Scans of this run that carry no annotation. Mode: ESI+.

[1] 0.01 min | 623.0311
5–25 %: 331.9533 / 415.9723 / 455.9900 / 541.0118 | > 25 %: 393.9693 / 475.9935 / 477.9896 / 540.0070 / 558.0186 / 623.0312

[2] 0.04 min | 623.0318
5–25 %: 331.9516 / 393.9727 / 413.9803 / 415.9752 / 455.9885 | > 25 %: 475.9949 / 477.9898 / 540.0048 / 558.0188 / 623.0325

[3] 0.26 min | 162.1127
5–25 %: 103.0121 / 104.0422 / 128.0722 / 144.0697 / 149.0562 | > 25 %: 102.0886 / 103.0394 / 162.1147

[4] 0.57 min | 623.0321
5–25 %: 331.9492 / 393.9694 / 413.9747 / 415.9699 / 455.9862 / 475.9974 | > 25 %: 477.9886 / 540.0040 / 558.0145 / 623.0337

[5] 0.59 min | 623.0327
5–25 %: 331.9557 / 415.9675 / 455.9883 / 475.9937 / 541.0087 | > 25 %: 393.9697 / 477.9885 / 540.0052 / 558.0156 / 623.0303

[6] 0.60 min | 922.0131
≤ 5 %: 120.0891 / 273.0898 / 404.2066 / 558.2174 / 677.9253 / 677.9814 / 678.9807 / 789.9694 / 919.3790 | > 25 %: 922.0177

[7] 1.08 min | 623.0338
5–25 %: 393.9706 / 413.9786 / 415.9720 / 455.9879 / 475.9936 / 541.0081 | > 25 %: 477.9890 / 540.0054 / 558.0177 / 623.0317

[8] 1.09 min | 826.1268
≤ 5 %: 189.0556 / 539.9967 | 5–25 %: 144.0798 / 146.0606 / 188.0383 / 205.1027 / 621.8887 / 623.0336 | > 25 %: 188.0730 / 622.0240

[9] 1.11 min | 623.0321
5–25 %: 331.9553 / 393.9696 / 413.9777 / 415.9734 / 455.9899 / 475.9930 | > 25 %: 477.9896 / 540.0052 / 558.0153 / 623.0329

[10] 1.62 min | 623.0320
5–25 %: 331.9540 / 393.9703 / 413.9761 / 415.9714 / 455.9863 | > 25 %: 475.9903 / 477.9891 / 540.0059 / 558.0181 / 623.0328

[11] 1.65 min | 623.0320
5–25 %: 331.9543 / 393.9715 / 413.9770 / 415.9712 / 455.9878 / 475.9929 | > 25 %: 477.9886 / 540.0050 / 558.0156 / 623.0325

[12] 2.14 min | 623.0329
5–25 %: 331.9542 / 393.9696 / 413.9786 / 415.9729 / 455.9858 / 475.9948 | > 25 %: 477.9890 / 540.0070 / 558.0149 / 623.0321

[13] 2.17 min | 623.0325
5–25 %: 393.9701 / 413.9735 / 415.9712 / 455.9854 / 475.9918 / 541.0107 | > 25 %: 477.9907 / 540.0070 / 558.0170 / 623.0309

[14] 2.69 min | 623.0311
5–25 %: 413.9758 / 415.9737 / 455.9904 / 541.0110 | > 25 %: 393.9720 / 475.9943 / 477.9913 / 540.0059 / 558.0141 / 623.0336

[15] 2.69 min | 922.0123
≤ 5 %: 208.0182 / 244.1618 / 302.0741 / 303.0621 / 565.9773 / 677.9538 / 789.9995 / 920.4218 | 5–25 %: 301.0718 | > 25 %: 922.0139

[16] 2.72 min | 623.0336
5–25 %: 331.9527 / 393.9702 / 413.9767 / 415.9726 / 455.9862 / 475.9958 | > 25 %: 477.9893 / 540.0048 / 558.0189 / 623.0321

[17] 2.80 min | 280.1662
5–25 %: 175.1197 / 186.0324 | > 25 %: 108.0450 / 120.0811 / 124.0874 / 156.0114 / 167.0826 / 182.1289 / 204.0464 / 213.1106

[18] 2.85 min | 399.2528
5–25 %: 149.0804 / 271.1149 / 272.1281 / 287.0917 / 287.1166 / 301.1281 / 302.1239 / 317.0971 / 318.1645 | > 25 %: 317.1592

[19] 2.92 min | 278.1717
5–25 %: 103.0585 / 108.0490 / 121.0846 / 136.0797 / 146.0652 / 156.0111 / 167.0861 / 182.1270 / 204.0470 | > 25 %: 120.0803

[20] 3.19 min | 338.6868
5–25 %: 129.1016 / 147.1139 / 162.0908 / 171.1110 / 208.1136 / 217.1194 / 314.1715 | > 25 %: 120.0811 / 207.1131 / 248.1630

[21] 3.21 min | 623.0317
5–25 %: 331.9551 / 413.9778 / 415.9728 / 455.9859 / 475.9920 | > 25 %: 393.9675 / 477.9913 / 540.0052 / 558.0184 / 623.0339

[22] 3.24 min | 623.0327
5–25 %: 393.9686 / 413.9793 / 415.9735 / 455.9893 / 475.9944 / 541.0043 | > 25 %: 477.9904 / 540.0076 / 558.0151 / 623.0327

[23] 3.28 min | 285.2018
> 25 %: 120.0853 / 129.1058 / 130.0692 / 136.0834 / 173.0602 / 175.1195 / 224.0629 / 229.1486 / 242.1002 / 243.0986

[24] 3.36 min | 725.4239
5–25 %: 195.1149 / 200.1411 / 211.1407 / 228.1137 / 308.1561 / 325.1842 / 401.2427 / 499.2974 | > 25 %: 308.2004 / 498.2909

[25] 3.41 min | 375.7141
5–25 %: 120.0817 / 129.1048 / 188.0646 / 213.0827 / 226.1553 / 236.1482 / 264.1421 | > 25 %: 136.0749 / 235.1462 / 263.1392

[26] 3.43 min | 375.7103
5–25 %: 120.0828 / 129.0995 / 157.1343 / 254.1399 / 263.1046 / 264.1429 | > 25 %: 136.0742 / 226.1576 / 235.1404 / 263.1394

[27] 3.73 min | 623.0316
5–25 %: 413.9755 / 415.9714 / 455.9868 / 475.9919 / 541.0137 | > 25 %: 393.9697 / 477.9884 / 540.0063 / 558.0191 / 623.0300

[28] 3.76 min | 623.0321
5–25 %: 413.9761 / 415.9709 / 455.9880 / 541.0133 | > 25 %: 393.9694 / 475.9896 / 477.9896 / 540.0058 / 558.0205 / 623.0322

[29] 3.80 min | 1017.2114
≤ 5 %: 335.0303 / 335.0825 / 505.2077 / 509.0241 / 511.1046 / 560.2700 | 5–25 %: 334.0783 / 509.1024 / 510.1169 | > 25 %: 333.0742

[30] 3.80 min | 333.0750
5–25 %: 98.9782 / 195.1163 / 199.1283 / 261.1064 / 286.0464 / 288.1054 / 292.1399 / 300.0741 / 313.2053 | > 25 %: 333.0786

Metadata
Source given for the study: animalia
Mass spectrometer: maXis
Preparation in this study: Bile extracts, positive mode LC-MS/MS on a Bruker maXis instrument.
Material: bile
Method: positive mode LC-MS/MS, maXis
Data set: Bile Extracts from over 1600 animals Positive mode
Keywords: Bile Acids, Animals, Bile Salts
